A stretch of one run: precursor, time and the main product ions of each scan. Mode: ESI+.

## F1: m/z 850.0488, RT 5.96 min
123.0421 7
125.9909 6
135.0128 7
155.9971 6
228.9161 8
235.2501 6
245.9356 8
246.9217 13
288.0030 5
297.9341 6
299.2605 10
299.9319 11
424.2503 7
431.9500 6
529.2553 7
675.9870 13
807.9958 100
808.9992 8

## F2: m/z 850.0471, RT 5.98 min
195.1052 10
227.9271 11
228.9129 12
243.0600 9
288.0075 10
299.0471 9
299.2351 11
299.2618 29
299.9282 11
415.1945 13
452.9319 11
563.9663 10
675.9485 10
676.0029 12
769.3013 10
808.0001 100
809.0048 13
847.4350 9

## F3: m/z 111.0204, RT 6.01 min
77.9991 100
79.0013 43
83.0863 9
87.0038 81
88.0038 30
89.0049 7
91.0033 16
92.0023 16
93.0877 17
96.0094 75
97.0104 73
97.9947 24
99.9470 14
100.0131 15
101.0103 19
105.0150 21

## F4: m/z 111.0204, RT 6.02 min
77.9989 25
79.0003 22
83.9955 12
87.0053 100
88.0037 88
89.0013 12
96.0094 32
97.0096 81
97.0272 13
98.0089 26
98.9433 7
99.0004 7
99.9451 7
100.0158 18
105.0166 9
106.0151 28
107.0134 14
107.9088 8

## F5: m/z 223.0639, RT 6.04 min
113.9619 31
116.9743 30
122.0705 29
135.1113 31
139.0367 28
147.0792 37
160.9529 29
164.9496 30
167.0397 28
191.0024 36
199.0053 33
200.9832 39
207.0352 75
207.1007 29
208.0352 62
209.0101 37
212.1453 46
223.0626 100

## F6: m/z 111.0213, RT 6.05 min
77.9992 88
79.9982 13
84.0465 17
84.9439 19
84.9927 16
87.0036 90
88.0046 92
88.0287 24
89.0035 17
96.0077 9
97.0094 100
98.0018 50
100.9740 14
106.0141 47

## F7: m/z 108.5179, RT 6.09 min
76.0053 7
77.9990 19
86.0071 5
87.0045 100
96.0111 17
99.0123 7
105.0160 7

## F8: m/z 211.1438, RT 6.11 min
84.9638 41
87.1074 46
95.0877 60
106.0374 69
109.0687 100
111.0793 63
123.0382 41
123.0827 44
125.9889 54
126.0839 57
139.1288 49
157.0555 62
168.0781 98
169.0273 40
169.0829 47
171.0307 56
183.1523 79
195.1344 51

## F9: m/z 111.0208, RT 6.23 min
78.9988 62
79.9966 12
82.9942 13
87.0051 100
88.0047 81
92.0062 12
93.0057 14
93.0726 10
93.9981 11
96.0096 18
97.0080 65
97.9611 10
98.0049 11
99.0121 41
99.9537 11
100.0108 11
101.0101 11
107.0135 24

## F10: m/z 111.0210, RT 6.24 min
77.9974 8
78.9998 24
82.9978 7
85.0020 8
87.0049 84
87.9293 10
88.0038 41
88.0229 8
89.0023 21
92.9995 13
96.0100 57
97.0102 100
98.0054 10
100.0126 8
104.9513 6
106.0159 29
107.0170 9
109.0227 21

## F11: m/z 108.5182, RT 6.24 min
86.0084 12
87.0044 100
89.0097 18
96.0099 14

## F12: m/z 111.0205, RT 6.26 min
78.9982 49
79.9560 8
79.9985 18
83.9380 8
83.9967 13
87.0027 100
88.0055 44
89.0034 57
96.0091 47
97.0093 73
98.0131 14
99.0014 10
99.0114 15
99.9451 15
100.0140 41
106.0149 87
109.0189 18

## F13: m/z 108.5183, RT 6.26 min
77.9997 25
82.9985 27
86.0054 15
87.0050 100
92.0501 12
96.0103 41

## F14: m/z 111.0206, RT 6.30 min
75.9355 18
77.9998 11
79.0015 14
81.9375 8
82.9967 10
84.9463 17
87.0041 65
88.0044 41
88.0240 10
88.0670 4
89.0024 12
92.9804 18
93.0048 18
96.0024 16
97.0100 100
98.9997 12
100.0173 9
106.0142 64

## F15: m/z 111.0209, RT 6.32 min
77.9994 19
78.9991 42
82.9924 9
83.9971 31
87.0045 59
88.0041 100
89.0010 47
93.0021 10
96.0126 31
96.9813 7
97.0125 34
97.0260 18
97.9841 8
98.0091 10
100.0126 15
106.0145 16
107.0138 9
109.0184 10

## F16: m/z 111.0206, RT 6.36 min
77.9993 22
78.9998 24
79.9968 14
83.9971 12
84.9936 6
87.0042 65
88.0045 100
88.0282 7
89.0030 17
96.0101 9
97.0098 83
98.0045 13
98.9643 8
100.0143 9
101.0108 16
106.0146 43
107.0106 9
109.0178 6

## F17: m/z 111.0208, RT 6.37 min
77.9980 8
78.9987 35
79.0211 5
79.9966 5
82.9972 5
87.0049 48
88.0046 66
89.0016 12
92.1243 6
96.0113 29
97.0096 100
97.0322 6
98.0029 11
99.0012 8
101.0125 11
106.0159 59
107.0135 8
109.0186 12

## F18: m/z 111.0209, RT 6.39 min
77.9981 15
78.9991 63
79.9976 8
82.9993 9
83.9981 14
87.0043 75
88.0044 95
89.0011 29
92.0074 10
93.0015 8
96.0097 35
97.0099 100
98.0051 46
99.0123 10
100.0140 8
106.0155 47
107.0126 8
109.0182 30

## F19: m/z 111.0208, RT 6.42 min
77.9999 11
78.9985 30
79.9974 5
83.9989 10
87.0042 37
88.0045 100
89.0025 32
91.0094 6
92.0054 5
93.9985 4
96.0092 15
97.0092 78
97.9941 4
98.0075 15
100.0158 8
105.0134 5
106.0157 35
107.0136 20

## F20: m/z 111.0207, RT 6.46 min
77.9995 4
78.9994 24
82.0154 3
83.9976 12
87.0050 20
88.0046 49
89.0002 6
90.0084 3
96.0106 11
97.0105 100
97.0318 4
98.0058 22
100.0161 6
101.0124 3
106.0157 30
106.9974 3
107.0129 13
109.0201 10

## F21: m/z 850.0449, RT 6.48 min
123.0872 6
137.0544 10
225.9421 6
227.9328 10
229.0979 6
245.9354 7
246.9173 6
271.1149 5
299.2558 10
299.9286 6
417.2077 5
455.2526 6
563.9678 8
569.2524 6
675.9886 11
808.0006 100
809.0020 13
847.4091 6

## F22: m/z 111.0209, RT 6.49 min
77.9985 13
78.9986 20
79.9974 11
83.9948 5
84.9940 10
87.0044 57
88.0049 100
89.0038 17
93.0698 5
96.0107 13
97.0097 97
98.0067 48
99.0009 8
99.0114 12
100.0131 13
106.0157 46
107.0149 14
109.0201 4

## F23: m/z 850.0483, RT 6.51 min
167.9411 10
175.0324 6
180.0714 6
181.0874 9
212.9124 7
237.1117 6
239.0952 6
266.1534 5
296.1274 5
299.2598 9
379.9122 6
471.9666 6
675.9884 11
807.9255 5
808.0033 100
809.0001 17
810.0118 5
850.0447 18

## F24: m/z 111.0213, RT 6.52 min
77.9391 9
78.9989 28
83.9977 31
84.9495 13
86.9753 13
87.0028 83
88.0050 100
89.0014 35
89.0243 18
96.0122 17
97.0123 29
98.0092 45
99.0095 14
100.9565 9
106.0141 35
107.0105 19
109.0197 25
111.0192 18

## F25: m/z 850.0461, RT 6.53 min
151.0138 6
196.9760 8
197.0768 6
207.9223 7
223.0953 9
232.9236 8
245.9334 11
250.9115 9
283.1197 7
299.2594 41
341.1650 6
360.9368 8
507.2834 7
563.9739 12
807.9990 100
809.0057 24
847.3973 7
850.0580 11

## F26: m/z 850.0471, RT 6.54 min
123.0413 11
182.1318 7
185.9509 8
193.0799 6
212.9146 12
228.9086 11
241.1053 7
245.9322 6
246.9262 8
248.9163 12
299.2597 17
400.1496 7
477.2295 8
675.9794 21
807.9983 100
809.0031 14
809.9906 9
850.0412 10

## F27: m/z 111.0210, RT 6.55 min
78.9997 71
79.9967 20
82.9951 10
83.0513 10
83.9974 13
87.0068 23
88.0042 94
89.0015 74
91.0103 14
93.0724 9
96.0075 31
97.0082 100
98.0070 20
99.0135 11
105.0140 11
106.0122 33
107.0122 9
109.0173 11

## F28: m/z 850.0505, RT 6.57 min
113.0592 6
123.0393 9
162.9215 7
210.9757 6
228.9052 7
245.9388 8
247.1140 5
294.1408 6
299.2587 15
299.9225 9
363.1183 6
386.1891 6
415.2021 6
489.2307 6
675.9722 10
807.9998 100
809.0024 14
850.0446 17

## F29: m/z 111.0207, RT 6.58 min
78.9983 40
79.9958 12
83.9969 10
84.9963 3
87.0088 6
88.0041 87
89.0018 6
93.9982 4
96.0105 15
97.0101 100
97.9321 3
98.0064 10
98.9606 4
99.0009 3
100.0126 11
106.0161 36
107.0145 15
109.0207 3

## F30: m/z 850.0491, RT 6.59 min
123.0429 8
179.0673 10
211.0905 11
223.1069 8
227.9300 14
228.9133 11
248.9161 8
299.2577 30
451.9545 12
493.3533 8
503.0707 9
519.2670 9
583.9799 10
675.9739 9
808.0059 100
808.9867 8
809.0240 15
850.0481 10

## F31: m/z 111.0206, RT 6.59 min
77.9980 12
78.9992 8
79.9959 7
87.0043 36
88.0046 100
89.0019 19
94.0744 3
96.0110 20
97.0107 69
98.0069 22
98.9963 6
99.0143 7
100.0148 3
101.0129 5
106.0151 35
107.0114 12
109.0206 24
111.0202 3

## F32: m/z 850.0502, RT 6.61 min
123.0395 8
212.9148 9
229.9213 7
247.9361 6
276.1638 6
295.1530 7
299.2626 27
319.9412 6
329.1583 7
371.1869 6
381.1550 6
385.1945 8
539.2709 6
675.9751 13
808.0039 100
809.0121 10
847.4135 8
850.0611 15

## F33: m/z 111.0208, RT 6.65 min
78.9991 19
79.9953 3
83.9981 13
84.9989 6
87.0036 19
88.0046 100
89.0027 17
96.0106 10
97.0102 100
98.0070 13
98.9563 4
99.0122 7
100.0127 5
101.9509 4
105.0142 4
106.0152 20
107.0134 14
109.0182 13

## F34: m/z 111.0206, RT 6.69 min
77.9989 11
79.0011 30
79.0577 6
79.9966 9
83.9947 8
87.0053 35
88.0041 69
89.0036 11
93.0033 5
96.0148 8
96.9880 6
97.0115 100
98.0042 7
99.0117 6
100.0144 17
106.0174 15
108.0143 6
109.0192 19

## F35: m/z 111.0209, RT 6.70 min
78.0000 9
78.9990 32
79.0198 3
80.0016 4
83.9982 8
84.9967 5
87.0041 37
88.0049 70
89.0021 37
91.0062 6
93.0018 3
97.0104 100
98.0027 18
99.0126 3
100.0146 10
106.0150 57
107.0116 8
109.0191 13

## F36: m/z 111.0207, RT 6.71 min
78.9990 40
79.9974 11
83.9969 24
84.9467 8
87.0046 56
88.0055 82
89.0013 21
96.0076 10
97.0101 100
98.0104 15
98.9592 8
98.9970 8
99.0122 10
100.0124 15
106.0141 21

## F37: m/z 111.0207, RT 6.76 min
78.9985 35
79.9977 6
82.9972 12
83.9975 3
87.0047 34
88.0053 76
89.0024 32
89.9395 4
96.0106 12
96.9838 2
97.0099 100
98.0083 24
100.0127 17
100.0821 3
101.0124 5
106.0156 43
107.0131 15
109.0196 15

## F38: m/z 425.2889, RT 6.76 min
113.1313 17
123.0445 25
124.1172 21
135.1162 17
155.1388 18
163.0764 34
181.0844 21
209.0888 21
210.1140 17
222.0444 22
240.1090 19
253.0070 18
261.1479 22
341.2480 17
363.1728 20
390.1993 26
423.2277 26
425.2831 100

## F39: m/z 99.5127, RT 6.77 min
83.0922 14
87.0049 56
88.0032 14
89.0030 11
93.0022 20
93.0615 14
96.0105 21
97.0097 100
97.9985 15

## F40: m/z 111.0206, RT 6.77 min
78.9995 35
82.9973 8
83.9955 5
84.9944 11
88.0042 100
89.0020 25
91.0103 7
96.0089 19
97.0096 59
97.0319 8
98.0063 34
99.0172 9
100.0143 43
102.9528 6
106.0162 28
107.0131 15
109.0225 8
111.0205 9

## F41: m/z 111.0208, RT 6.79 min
77.9980 4
79.0002 47
79.9976 10
83.9966 4
87.0048 21
88.0045 100
89.0022 29
91.0121 4
93.0016 10
96.0076 11
96.9860 4
97.0107 65
98.0032 24
99.0133 10
100.0134 4
106.0154 48
107.0137 16
109.0212 10

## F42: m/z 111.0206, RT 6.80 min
79.0015 18
79.0165 7
79.9965 15
81.9362 4
82.9977 6
83.9975 14
87.0065 20
88.0044 82
89.0036 42
93.0026 4
97.0101 100
98.0059 40
99.0048 3
100.0126 28
106.0160 49
107.0115 11
109.0210 5

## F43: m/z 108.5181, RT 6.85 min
77.9988 44
79.0014 28
86.0046 20
87.0041 99
88.0033 28
89.0556 32
96.0092 100
98.0162 43
105.0162 26

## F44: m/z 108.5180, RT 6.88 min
77.9979 51
82.9816 53
82.9983 100
87.0043 76
89.0047 46
94.0130 40
95.0112 37
96.0116 60
97.0116 86
98.0106 13

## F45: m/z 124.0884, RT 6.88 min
83.0594 10
84.9594 9
95.0854 8
97.0629 8
97.0768 7
108.0623 5
115.9607 6
116.9674 7
124.0883 100

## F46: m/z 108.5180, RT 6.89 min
80.9381 40
87.0048 100
93.0570 36
95.0097 14
96.0086 64
97.0092 71
98.9115 18

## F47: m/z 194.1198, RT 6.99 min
107.0507 6
108.0495 9
109.0673 10
117.9276 6
122.0462 12
132.9998 6
135.0424 30
147.0451 7
153.1378 6
172.9830 8
177.1306 15
178.9940 4
194.1195 100

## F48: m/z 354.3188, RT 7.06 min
88.0771 26
95.0171 15
99.1171 34
100.0672 16
101.0573 15
109.0682 34
113.0580 16
114.0831 16
131.0904 26
201.0476 19
218.8847 20
267.1193 17
295.1184 23
313.2904 21
331.2999 100
332.3049 20
339.1797 21
352.1825 16

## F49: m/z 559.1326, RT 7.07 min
83.0513 3
111.0821 2
123.0410 5
156.0822 2
169.0894 3
210.0131 2
210.0877 2
225.0440 5
226.0484 3
235.1343 2
299.0565 3
313.1805 3
356.0738 2
357.0743 3
373.1034 3
374.1188 3
557.3010 7
559.1329 100

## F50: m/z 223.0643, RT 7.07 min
105.0333 39
108.0819 35
113.0621 41
119.9945 36
137.0565 35
153.9604 39
159.9459 39
163.1174 43
175.9773 41
179.1181 43
188.9873 43
191.0108 43
198.9830 34
207.1030 46
208.0303 42
209.0174 100
221.1001 40
223.0654 46

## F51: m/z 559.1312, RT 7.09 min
101.0598 4
123.0375 4
125.0604 6
195.0551 4
195.0980 6
196.1102 8
203.1077 4
223.0642 6
233.0150 4
267.0265 4
293.1267 4
295.1540 5
297.1278 7
311.1509 6
313.1672 4
378.1774 4
557.3050 5
559.1296 100

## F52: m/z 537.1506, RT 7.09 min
91.0580 36
137.0571 37
190.9988 20
207.0367 43
211.0102 21
223.0631 61
225.0453 79
233.1271 20
266.9999 57
281.0544 27
285.0143 51
286.0114 23
299.0676 58
351.1781 22
355.0720 100
357.0614 29
371.1020 39
373.1015 23

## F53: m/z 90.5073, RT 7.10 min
77.9995 44
78.9984 45
84.9456 12
88.0053 100
89.0046 15

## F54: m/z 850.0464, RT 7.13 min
197.0769 12
207.9200 13
210.9223 15
227.9260 22
235.1301 15
236.9595 15
246.9199 17
253.1038 16
266.9401 15
311.1455 17
324.1539 12
361.9354 12
523.9543 12
675.9735 53
807.9335 14
808.0030 100
809.0105 23
850.0445 21

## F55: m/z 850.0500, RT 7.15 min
153.9913 5
165.0526 9
195.0411 5
210.9995 6
212.9178 6
227.9301 11
228.9138 6
255.1176 9
299.2618 15
300.2592 6
339.9415 5
391.9368 5
655.9647 5
675.9806 10
808.0009 100
808.9849 8
847.4304 5
850.0609 11

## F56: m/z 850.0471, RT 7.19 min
123.0397 6
181.0834 6
236.9584 6
245.9445 6
254.9715 7
268.9279 6
299.2593 12
324.9253 6
359.9399 6
531.5046 6
543.9674 7
675.9679 8
676.0101 6
807.9263 7
808.0010 100
808.9963 15
810.0184 8
850.0519 15

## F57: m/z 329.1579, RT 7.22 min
109.1004 27
115.0764 19
123.0436 33
125.0207 24
136.0497 21
137.0588 36
151.1449 16
157.0060 19
179.0717 16
181.1194 16
183.0618 32
197.0814 15
230.1423 21
239.0906 16
263.8970 21
327.1428 23
327.1707 19
329.1588 100

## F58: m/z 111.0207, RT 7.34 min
78.9998 30
79.9957 3
81.1072 2
83.9943 3
84.9665 2
85.0323 1
87.0024 3
88.0041 100
89.0015 22
92.9993 2
95.9973 3
97.0099 67
98.0035 14
100.0130 5
101.0129 2
106.0153 38
107.0124 3
109.0222 3

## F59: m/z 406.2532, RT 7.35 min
80.9517 4
97.0651 6
123.0824 4
125.0655 4
178.0794 5
183.0361 4
196.1115 34
197.1154 10
215.1350 5
217.1220 5
233.1176 5
239.1232 4
256.1224 4
295.1554 4
345.2059 4
356.2516 4
404.3215 9
406.2567 100

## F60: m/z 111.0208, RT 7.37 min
78.9990 21
79.9971 7
83.9976 11
84.9948 1
87.0050 2
88.0049 79
89.0026 9
90.0025 3
92.0062 2
93.0025 2
97.0098 100
98.0054 20
98.9981 1
100.0134 8
106.0151 32
107.0139 10
109.0178 5
111.0220 1

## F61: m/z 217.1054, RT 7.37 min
75.0439 12
92.9031 9
99.0803 8
116.9539 12
117.9598 8
137.0617 8
151.9409 22
157.0211 8
158.9604 5
159.0794 14
159.1561 10
160.9529 8
169.9490 16
182.1216 11
188.1152 7
201.1160 14
217.1085 100

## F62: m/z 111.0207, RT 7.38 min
78.9994 34
79.9972 10
87.0043 6
88.0043 98
89.0008 11
93.0032 6
94.0943 3
96.0102 3
97.0101 100
97.0552 3
98.0069 19
98.9974 3
100.0131 16
101.0124 6
106.0155 36
107.0133 16
109.0183 7
111.0213 5

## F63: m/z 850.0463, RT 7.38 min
137.0548 7
193.0919 7
212.9194 10
215.9762 7
223.0996 5
245.9357 7
299.2551 16
357.9614 7
383.1761 7
415.1854 5
563.9623 6
655.9793 11
675.9821 9
807.9993 100
809.0020 26
846.4292 6
847.5880 6
850.0369 13

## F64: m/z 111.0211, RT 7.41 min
78.9990 48
79.9962 6
83.9392 3
83.9954 6
87.0050 8
87.9653 3
88.0045 87
89.0027 21
93.0038 3
96.0089 2
97.0100 100
98.0062 26
98.9998 2
100.0130 22
101.0107 7
106.0141 30
107.0130 13
109.0197 13

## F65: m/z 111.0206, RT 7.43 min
78.9996 16
79.9960 9
83.9959 3
84.9478 3
87.0052 8
88.0047 100
89.0014 8
91.0091 3
96.0097 3
97.0100 83
98.0057 23
98.9966 3
99.0142 6
100.0145 15
101.0116 3
106.0157 36
107.0125 16
109.0180 18

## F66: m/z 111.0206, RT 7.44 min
77.9988 2
78.8707 2
78.9989 15
79.9962 4
83.9971 10
87.0038 8
88.0051 85
89.0014 23
93.0033 4
97.0102 100
97.9704 2
98.0087 14
100.0111 2
101.0155 2
102.9053 2
106.0159 24
107.0126 4
109.0203 13

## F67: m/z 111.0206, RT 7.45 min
78.9998 30
79.9970 4
83.9356 2
83.9981 16
87.0030 3
88.0052 100
89.0019 14
96.0086 3
97.0098 86
98.0050 23
98.9964 2
99.9971 2
100.0129 6
101.0105 3
106.0152 47
107.0143 4
109.0172 18
111.0210 2

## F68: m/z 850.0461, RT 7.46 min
121.0633 7
123.0423 15
137.0611 8
179.1044 8
193.0197 8
227.9263 6
236.9585 9
246.9193 15
299.2562 23
319.9285 9
419.1908 9
425.2223 6
543.9669 7
675.9800 10
693.9789 6
807.9980 100
809.0037 19
850.0444 8

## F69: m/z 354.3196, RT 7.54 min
77.0061 22
97.1002 27
99.0611 25
103.0579 24
113.0637 25
113.0804 32
123.0419 28
131.0893 34
149.0985 28
163.0780 17
193.0865 23
223.0901 28
293.1765 30
295.2765 20
313.2881 57
331.3025 100
352.1429 19
354.3226 28

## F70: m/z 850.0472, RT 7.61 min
123.0432 10
155.1058 6
155.9836 6
223.0989 5
227.9246 13
228.9095 13
245.9360 13
283.1184 9
299.2616 17
441.2086 6
563.9951 6
587.3148 6
655.9919 5
675.9822 9
808.0037 100
808.9974 37
847.4069 8
850.0410 18

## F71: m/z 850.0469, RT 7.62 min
123.0419 8
157.0825 5
175.9920 5
210.9245 5
237.1207 5
245.9353 5
261.1508 5
299.2597 5
395.2068 6
431.9549 9
459.2144 6
543.9678 6
563.9630 10
583.9953 7
675.9985 9
808.0016 100
809.0200 6
850.0433 18

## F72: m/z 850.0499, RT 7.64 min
113.0633 10
137.0615 10
154.9990 9
175.9856 9
181.0818 13
193.0828 9
245.9403 12
283.1153 9
299.2596 19
411.9343 9
425.2146 9
431.9592 9
523.9457 9
655.9657 9
675.9704 22
808.0005 100
809.0051 32
850.0397 10

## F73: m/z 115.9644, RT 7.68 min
92.9474 19
97.0660 9
102.9447 14
105.0233 12
115.9644 100

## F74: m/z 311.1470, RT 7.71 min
80.0232 14
95.0465 15
111.0909 16
123.0415 48
137.0585 13
151.0726 10
159.1202 9
163.0730 18
181.0847 40
193.0885 11
205.1134 20
235.0960 15
253.1446 12
273.0789 10
277.1786 10
309.1346 46
309.1680 54
311.1489 100

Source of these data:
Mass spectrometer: maXis
Method: maXis
Run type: blank
Project: UCSF E lenta cultures of 30 isolates
Accession: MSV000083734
